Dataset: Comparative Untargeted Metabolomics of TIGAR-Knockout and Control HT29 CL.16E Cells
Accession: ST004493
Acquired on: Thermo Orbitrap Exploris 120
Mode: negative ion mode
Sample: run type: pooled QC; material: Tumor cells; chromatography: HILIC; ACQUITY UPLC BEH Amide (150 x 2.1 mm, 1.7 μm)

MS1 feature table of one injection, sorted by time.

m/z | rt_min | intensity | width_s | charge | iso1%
115.0513 | 4.20 | 6.8e5 | 3 | - | -
242.0783 | 4.20 | 5.9e5 | 4 | - | -
134.8947 | 4.21 | 1.7e6 | 1 | - | -
218.1034 | 4.21 | 1.3e6 | 1 | - | -
79.9573 | 4.21 | 9.2e5 | 4 | - | -
136.8917 | 4.21 | 5.5e5 | 2 | - | -
119.0170 | 4.21 | 5.2e6 | 2 | - | -
321.0399 | 4.21 | 1.7e6 | 5 | 1 | 13
286.9780 | 4.21 | 4.7e5 | 4 | - | -
240.0184 | 4.22 | 1.3e6 | 2 | - | -
500.6571 | 4.22 | 7.4e5 | 3 | 2 | 41
200.0564 | 4.22 | 5.5e5 | 2 | - | -
100.0040 | 4.22 | 5.0e5 | 8 | - | -
286.0504 | 4.22 | 1.9e6 | 3 | - | -
270.0732 | 4.22 | 1.2e6 | 3 | 1 | 12
226.0833 | 4.22 | 1.1e6 | 3 | - | -
479.1282 | 4.22 | 1.1e6 | 2 | - | -
353.1460 | 4.22 | 9.6e5 | 13 | 1 | 27
521.0333 | 4.22 | 5.1e5 | 3 | - | -
271.0041 | 4.23 | 3.3e6 | 4 | - | -
252.0626 | 4.23 | 2.2e6 | 3 | 1 | 10
360.0872 | 4.23 | 1.0e6 | 4 | 1 | 17
260.0711 | 4.23 | 7.6e5 | 3 | 1 | 15
290.0454 | 4.23 | 1.3e6 | 2 | - | -
119.0170 | 4.23 | 5.2e6 | 1 | - | -
302.0453 | 4.23 | 2.3e6 | 5 | - | -
112.9611 | 4.23 | 2.2e6 | 2 | - | -
249.0220 | 4.23 | 8.0e5 | 3 | - | -
487.6492 | 4.23 | 6.5e5 | 4 | 2 | 53
392.0393 | 4.23 | 6.2e5 | 3 | - | -
74.0247 | 4.23 | 5.6e5 | 7 | - | -
303.0294 | 4.24 | 1.6e6 | 5 | 1 | 14
152.9959 | 4.24 | 5.5e5 | 3 | - | -
183.9675 | 4.24 | 2.0e6 | 45 | - | -
376.0815 | 4.24 | 1.9e6 | 4 | 1 | 13
119.0170 | 4.25 | 5.2e6 | 2 | - | -
112.9611 | 4.25 | 2.1e6 | 4 | - | -
218.1034 | 4.25 | 9.6e5 | 1 | - | -
300.0671 | 4.25 | 6.0e5 | 2 | - | -
241.0119 | 4.26 | 8.0e5 | 2 | - | -
194.9969 | 4.26 | 9.1e5 | 2 | - | -
80.9652 | 4.26 | 5.6e5 | 24 | - | -
265.0830 | 4.27 | 4.9e5 | 2 | - | -
182.9669 | 4.27 | 1.0e6 | 1 | - | -
408.1143 | 4.27 | 5.6e5 | 2 | 1 | 23
332.9921 | 4.28 | 1.2e6 | 2 | - | -
515.1024 | 4.28 | 7.2e5 | 4 | 1 | 28
166.9961 | 4.28 | 7.0e5 | 2 | - | -
410.9689 | 4.28 | 5.0e5 | 2 | - | -
119.0170 | 4.28 | 5.1e6 | 2 | - | -
182.9695 | 4.28 | 5.4e5 | 18 | - | -
76.9700 | 4.30 | 6.0e6 | 3 | - | -
164.9550 | 4.30 | 2.3e6 | 7 | - | -
71.0138 | 4.30 | 1.7e6 | 2 | - | -
103.0037 | 4.30 | 1.6e6 | 2 | - | -
175.0248 | 4.30 | 1.0e6 | 2 | - | -
115.0037 | 4.30 | 1.0e6 | 2 | - | -
200.1292 | 4.31 | 1.7e6 | 2 | 1 | 13
165.0405 | 4.31 | 9.6e5 | 21 | - | -
124.0074 | 4.32 | 5.0e6 | 2 | - | -
172.9579 | 4.32 | 1.0e6 | 7 | - | -
99.0451 | 4.32 | 6.3e5 | 2 | - | -
269.0547 | 4.32 | 4.8e5 | 2 | - | -
161.0456 | 4.32 | 3.1e6 | 2 | 1 | 7
243.0623 | 4.32 | 8.4e5 | 3 | - | -
130.0873 | 4.32 | 1.0e6 | 1 | - | -
298.0700 | 4.32 | 6.5e5 | 2 | - | -
426.0122 | 4.33 | 1.9e6 | 2 | 1 | 12
112.9611 | 4.34 | 2.0e6 | 4 | - | -
146.0176 | 4.34 | 1.2e6 | 3 | 1 | 19
87.0451 | 4.34 | 8.6e5 | 4 | - | -
332.9921 | 4.35 | 5.6e5 | 2 | - | -
166.9961 | 4.35 | 5.5e5 | 2 | - | -
326.0430 | 4.35 | 5.2e5 | 3 | - | -
252.0626 | 4.36 | 5.5e6 | 3 | 1 | 11
202.0788 | 4.36 | 1.2e6 | 3 | - | -
286.0504 | 4.36 | 1.1e6 | 3 | - | -
134.0472 | 4.36 | 8.8e5 | 8 | - | -
289.0678 | 4.36 | 1.6e6 | 7 | - | -
173.0026 | 4.37 | 2.4e6 | 1 | - | -
124.0074 | 4.38 | 4.4e6 | 2 | - | -
290.0882 | 4.38 | 2.3e6 | 3 | 1 | 13
324.0273 | 4.38 | 4.8e5 | 3 | - | -
164.9550 | 4.38 | 2.1e6 | 2 | - | -
213.0170 | 4.38 | 1.5e6 | 7 | - | -
222.0983 | 4.39 | 3.4e6 | 2 | 1 | 9
533.1129 | 4.39 | 9.1e5 | 2 | 1 | 23
258.0750 | 4.39 | 5.2e6 | 2 | 1 | 9
128.0353 | 4.39 | 4.4e6 | 2 | 1 | 5
134.8947 | 4.39 | 3.7e6 | 1 | - | -
173.0026 | 4.39 | 3.4e6 | 1 | 1 | 6
298.0700 | 4.39 | 3.1e6 | 1 | - | -
256.0594 | 4.39 | 2.7e6 | 3 | 1 | 7
257.0434 | 4.39 | 2.6e6 | 2 | 1 | 9
224.0677 | 4.39 | 2.6e6 | 1 | 1 | 9
269.0546 | 4.39 | 2.3e6 | 1 | - | -
233.0779 | 4.39 | 1.6e6 | 1 | - | -
300.0672 | 4.39 | 1.4e6 | 1 | - | -
136.8917 | 4.39 | 1.3e6 | 1 | - | -
212.0677 | 4.39 | 1.1e6 | 1 | - | -
129.9968 | 4.39 | 1.0e6 | 2 | - | -
132.8679 | 4.39 | 9.8e5 | 1 | - | -
371.1042 | 4.39 | 8.7e5 | 3 | - | -
293.0450 | 4.39 | 8.7e5 | 6 | - | -
398.1040 | 4.39 | 8.6e5 | 3 | - | -
173.9866 | 4.39 | 7.8e5 | 2 | - | -
100.0040 | 4.39 | 7.7e5 | 4 | - | -
126.0032 | 4.39 | 7.5e5 | 1 | - | -
143.0462 | 4.39 | 6.9e5 | 2 | - | -
271.0521 | 4.39 | 6.4e5 | 1 | - | -
152.9959 | 4.39 | 5.5e5 | 2 | - | -
135.0299 | 4.39 | 5.5e5 | 7 | - | -
277.0501 | 4.39 | 5.5e5 | 4 | - | -
245.0432 | 4.39 | 5.4e5 | 1 | - | -
98.0247 | 4.39 | 5.1e5 | 38 | - | -
208.9346 | 4.39 | 5.1e5 | 4 | - | -
79.9573 | 4.39 | 5.0e5 | 1 | - | -
177.0404 | 4.39 | 4.9e5 | 7 | - | -
275.0353 | 4.39 | 4.8e5 | 3 | - | -
86.0247 | 4.39 | 4.8e5 | 8 | - | -
134.8649 | 4.39 | 4.8e5 | 1 | - | -
244.0828 | 4.39 | 4.7e5 | 2 | - | -
221.0667 | 4.40 | 1.1e6 | 3 | 1 | 10
324.0508 | 4.40 | 4.7e5 | 2 | - | -
194.9059 | 4.41 | 2.0e6 | 8 | - | -
112.9611 | 4.41 | 1.8e6 | 1 | - | -
179.0561 | 4.41 | 1.6e6 | 1 | - | -
116.9286 | 4.41 | 1.3e6 | 2 | - | -
166.0179 | 4.42 | 1.7e6 | 2 | - | -
148.0438 | 4.42 | 4.8e5 | 6 | - | -
193.0354 | 4.42 | 2.9e6 | 5 | 1 | 7
133.0143 | 4.43 | 4.8e5 | 12 | - | -
218.1034 | 4.43 | 6.6e5 | 1 | - | -
216.0362 | 4.43 | 5.4e5 | 4 | - | -
89.0244 | 4.44 | 2.8e6 | 4 | - | -
112.0517 | 4.44 | 1.3e6 | 9 | - | -
72.9931 | 4.44 | 9.4e5 | 6 | - | -
101.0244 | 4.45 | 2.0e6 | 2 | - | -
163.0248 | 4.45 | 1.3e6 | 6 | - | -
116.9286 | 4.45 | 1.3e6 | 4 | - | -
200.1292 | 4.45 | 1.2e6 | 2 | 1 | 10
367.1048 | 4.45 | 1.5e6 | 3 | 1 | 15
71.0138 | 4.46 | 5.0e6 | 2 | 1 | 4
179.0561 | 4.46 | 4.6e6 | 4 | 1 | 8
217.0298 | 4.46 | 2.6e6 | 4 | 1 | 8
124.0074 | 4.46 | 1.4e6 | 2 | - | -
115.0037 | 4.46 | 3.7e6 | 2 | 1 | 5
89.0244 | 4.46 | 3.3e6 | 2 | 1 | 5
113.0244 | 4.46 | 1.3e6 | 6 | - | -
336.0331 | 4.46 | 1.2e6 | 4 | - | -
243.0623 | 4.46 | 6.7e5 | 3 | 1 | 18
164.9550 | 4.47 | 2.2e6 | 4 | - | -
226.0833 | 4.47 | 5.5e5 | 4 | - | -
195.0510 | 4.47 | 5.0e6 | 15 | 1 | 7
112.9611 | 4.47 | 1.8e6 | 4 | - | -
168.9812 | 4.47 | 1.6e6 | 2 | - | -
218.0670 | 4.48 | 3.3e6 | 2 | 1 | 8
245.1143 | 4.48 | 6.2e5 | 2 | 1 | 16
87.0200 | 4.48 | 5.8e5 | 6 | - | -
119.0170 | 4.48 | 5.8e6 | 13 | - | -
87.0087 | 4.48 | 2.1e6 | 3 | 1 | 5
200.0564 | 4.49 | 1.4e6 | 1 | - | -
172.9579 | 4.50 | 1.7e6 | 9 | - | -
284.0347 | 4.50 | 9.4e5 | 2 | 1 | 12
562.0920 | 4.50 | 4.6e6 | 4 | 1 | 23
87.0087 | 4.50 | 1.9e6 | 6 | - | -
324.0273 | 4.50 | 5.1e5 | 3 | - | -
164.9550 | 4.51 | 2.2e6 | 3 | - | -
200.0564 | 4.51 | 2.2e6 | 2 | 1 | 9
112.9612 | 4.51 | 2.0e6 | 3 | - | -
280.5424 | 4.51 | 8.0e5 | 3 | 2 | 20
515.1024 | 4.51 | 4.7e5 | 6 | 1 | 22
172.9579 | 4.52 | 2.0e6 | 5 | - | -
119.0170 | 4.53 | 5.5e6 | 4 | - | -
112.9611 | 4.53 | 1.9e6 | 2 | - | -
164.9550 | 4.54 | 2.0e6 | 1 | - | -
124.0074 | 4.54 | 2.3e6 | 1 | - | -
73.0295 | 4.55 | 5.2e6 | 3 | 1 | 4
99.0088 | 4.55 | 9.0e5 | 3 | - | -
222.0983 | 4.55 | 8.1e5 | 3 | 1 | 12
164.9550 | 4.56 | 1.9e6 | 2 | - | -
204.0513 | 4.56 | 7.4e5 | 2 | - | -
124.0074 | 4.57 | 2.7e6 | 1 | - | -
134.8947 | 4.57 | 2.0e6 | 1 | - | -
218.1034 | 4.57 | 1.9e6 | 1 | - | -
314.0649 | 4.57 | 1.2e6 | 2 | 1 | 14
278.0882 | 4.57 | 1.1e6 | 3 | 1 | 12
232.9247 | 4.57 | 8.9e5 | 3 | - | -
215.0328 | 4.57 | 8.2e5 | 1 | - | -
258.0751 | 4.57 | 7.3e5 | 3 | - | -
136.8917 | 4.57 | 6.9e5 | 1 | - | -
371.1042 | 4.57 | 6.9e5 | 3 | - | -
250.9816 | 4.57 | 6.7e5 | 1 | - | -
208.9346 | 4.57 | 6.6e5 | 2 | - | -
398.1040 | 4.57 | 6.5e5 | 2 | - | -
245.0434 | 4.57 | 5.9e5 | 2 | - | -
298.0700 | 4.57 | 5.9e5 | 2 | - | -
518.1020 | 4.57 | 5.3e5 | 9 | 1 | 27
272.0606 | 4.57 | 5.2e5 | 10 | - | -
318.0766 | 4.58 | 2.6e6 | 2 | 1 | 11
